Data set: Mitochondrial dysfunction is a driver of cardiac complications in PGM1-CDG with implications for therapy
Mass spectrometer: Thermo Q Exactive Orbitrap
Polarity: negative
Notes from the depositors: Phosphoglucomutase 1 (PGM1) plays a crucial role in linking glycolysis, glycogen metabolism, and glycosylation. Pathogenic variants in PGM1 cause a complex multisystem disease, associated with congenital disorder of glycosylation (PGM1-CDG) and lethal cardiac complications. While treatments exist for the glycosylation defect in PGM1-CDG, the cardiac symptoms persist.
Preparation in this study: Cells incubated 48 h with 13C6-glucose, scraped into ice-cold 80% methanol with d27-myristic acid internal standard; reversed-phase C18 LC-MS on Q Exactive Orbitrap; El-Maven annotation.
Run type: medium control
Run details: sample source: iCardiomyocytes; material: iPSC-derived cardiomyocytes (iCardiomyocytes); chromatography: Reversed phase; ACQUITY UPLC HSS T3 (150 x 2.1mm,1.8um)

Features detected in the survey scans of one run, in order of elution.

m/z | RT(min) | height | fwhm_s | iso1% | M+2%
212.070 | 32.90 | 4.4e5 | 18 | - | -
213.078 | 32.91 | 7.2e6 | 49 | - | -
115.921 | 32.93 | 1.4e7 | 3 | - | -
254.371 | 32.93 | 2.7e6 | 3 | - | -
346.285 | 32.93 | 1.1e6 | 6 | - | -
313.078 | 32.93 | 5.7e5 | 10 | - | -
406.307 | 32.96 | 2.3e6 | 199 | 10 | -
393.294 | 32.97 | 3.7e5 | 12 | - | -
156.103 | 33.01 | 2.8e6 | 140 | - | -
526.459 | 33.01 | 1.4e6 | 26 | 33 | -
212.080 | 33.02 | 4.7e5 | 71 | - | -
210.059 | 33.04 | 3.9e5 | 235 | - | -
469.438 | 33.05 | 1.4e6 | 9 | 31 | -
705.552 | 33.07 | 5.3e5 | 153 | - | -
212.070 | 33.08 | 4.9e5 | 20 | - | -
471.380 | 33.10 | 7.7e5 | 10 | 30 | -
411.359 | 33.10 | 6.0e5 | 11 | - | -
115.921 | 33.11 | 1.2e7 | 3 | - | -
446.358 | 33.11 | 4.0e5 | 103 | - | -
115.921 | 33.14 | 1.3e7 | 6 | - | -
405.304 | 33.15 | 1.1e7 | 203 | - | -
346.286 | 33.15 | 1.1e6 | 13 | - | -
377.272 | 33.15 | 8.4e5 | 169 | - | -
346.285 | 33.19 | 1.1e6 | 2 | - | -
75.009 | 33.19 | 8.7e5 | 6 | - | -
469.365 | 33.19 | 6.1e5 | 35 | - | -
761.580 | 33.21 | 4.7e5 | 140 | 52 | -
115.921 | 33.22 | 1.3e7 | 6 | - | -
819.636 | 33.22 | 4.0e5 | 103 | - | -
141.017 | 33.23 | 4.9e6 | 13 | - | -
346.285 | 33.23 | 1.0e6 | 3 | - | -
748.527 | 33.24 | 3.6e5 | 144 | - | -
697.438 | 33.25 | 5.8e5 | 160 | - | -
529.478 | 33.26 | 1.0e6 | 28 | - | -
130.944 | 33.27 | 7.6e6 | 3 | - | -
468.454 | 33.27 | 1.1e6 | 33 | 29 | -
75.009 | 33.28 | 9.0e5 | 8 | - | -
345.282 | 33.29 | 6.1e6 | 73 | - | -
528.475 | 33.29 | 3.2e6 | 30 | - | -
140.108 | 33.29 | 4.5e5 | 38 | - | -
504.430 | 33.29 | 3.6e5 | 31 | - | -
115.921 | 33.30 | 1.3e7 | 6 | - | -
130.944 | 33.30 | 7.6e6 | 3 | - | -
429.370 | 33.31 | 1.5e6 | 22 | - | -
369.348 | 33.31 | 4.4e5 | 23 | 26 | -
505.375 | 33.32 | 5.1e6 | 185 | 27 | -
212.080 | 33.33 | 4.1e5 | 6 | - | -
445.354 | 33.35 | 1.8e6 | 157 | - | -
346.286 | 33.35 | 1.1e6 | 6 | - | -
75.009 | 33.35 | 7.4e5 | 3 | - | -
492.406 | 33.37 | 8.9e5 | 14 | 36 | -
75.009 | 33.40 | 8.6e5 | 7 | - | -
570.522 | 33.41 | 4.3e5 | 69 | - | -
96.009 | 33.42 | 9.5e5 | 254 | - | -
112.002 | 33.43 | 1.6e6 | 369 | - | -
346.286 | 33.43 | 1.2e6 | 11 | - | -
212.080 | 33.43 | 4.0e5 | 9 | - | -
452.386 | 33.44 | 3.7e6 | 12 | 27 | 4
392.364 | 33.44 | 2.4e6 | 12 | 27 | -
509.433 | 33.44 | 6.2e5 | 23 | - | -
254.371 | 33.45 | 2.3e6 | 15 | - | -
212.071 | 33.45 | 5.3e5 | 21 | - | -
212.070 | 33.45 | 5.2e5 | 36 | - | -
556.470 | 33.46 | 4.7e5 | 16 | 33 | -
115.921 | 33.48 | 1.3e7 | 5 | - | -
130.944 | 33.48 | 7.5e6 | 3 | - | -
393.294 | 33.54 | 3.8e5 | 21 | - | -
346.285 | 33.59 | 1.1e6 | 5 | - | -
75.009 | 33.59 | 8.4e5 | 10 | - | -
672.506 | 33.59 | 4.1e5 | 152 | - | -
722.512 | 33.60 | 4.6e5 | 138 | - | -
130.944 | 33.64 | 9.2e6 | 6 | - | -
123.012 | 33.64 | 9.4e5 | 198 | - | -
615.539 | 33.66 | 7.5e5 | 10 | - | -
564.475 | 33.66 | 6.3e5 | 38 | 37 | -
214.071 | 33.67 | 3.1e6 | 338 | - | -
346.285 | 33.69 | 9.3e5 | 5 | - | -
365.267 | 33.69 | 4.3e5 | 19 | 23 | -
212.080 | 33.70 | 4.8e5 | 56 | - | -
75.009 | 33.76 | 8.2e5 | 5 | - | -
346.285 | 33.78 | 9.4e5 | 2 | - | -
408.348 | 33.82 | 7.2e5 | 10 | 28 | -
453.370 | 33.85 | 5.2e5 | 16 | 27 | -
141.017 | 33.91 | 8.7e6 | 38 | - | -
130.944 | 33.91 | 8.5e6 | 2 | - | -
75.009 | 33.93 | 7.2e5 | 42 | - | -
213.074 | 33.93 | 5.1e5 | 228 | - | -
254.371 | 33.94 | 2.3e6 | 23 | - | -
141.017 | 33.95 | 9.7e6 | 3 | - | -
542.454 | 33.95 | 5.2e5 | 16 | - | -
594.486 | 34.11 | 1.4e6 | 18 | 37 | -
579.494 | 34.12 | 1.8e6 | 19 | - | -
650.421 | 34.12 | 5.3e5 | 22 | 50 | -
554.446 | 34.13 | 5.2e5 | 20 | 46 | 35
212.070 | 34.14 | 4.6e5 | 40 | - | -
578.491 | 34.16 | 5.3e6 | 19 | - | -
212.070 | 34.17 | 4.5e5 | 16 | - | -
580.497 | 34.17 | 3.6e5 | 19 | - | -
156.013 | 34.22 | 3.1e6 | 256 | - | -
158.119 | 34.23 | 6.2e6 | 22 | - | -
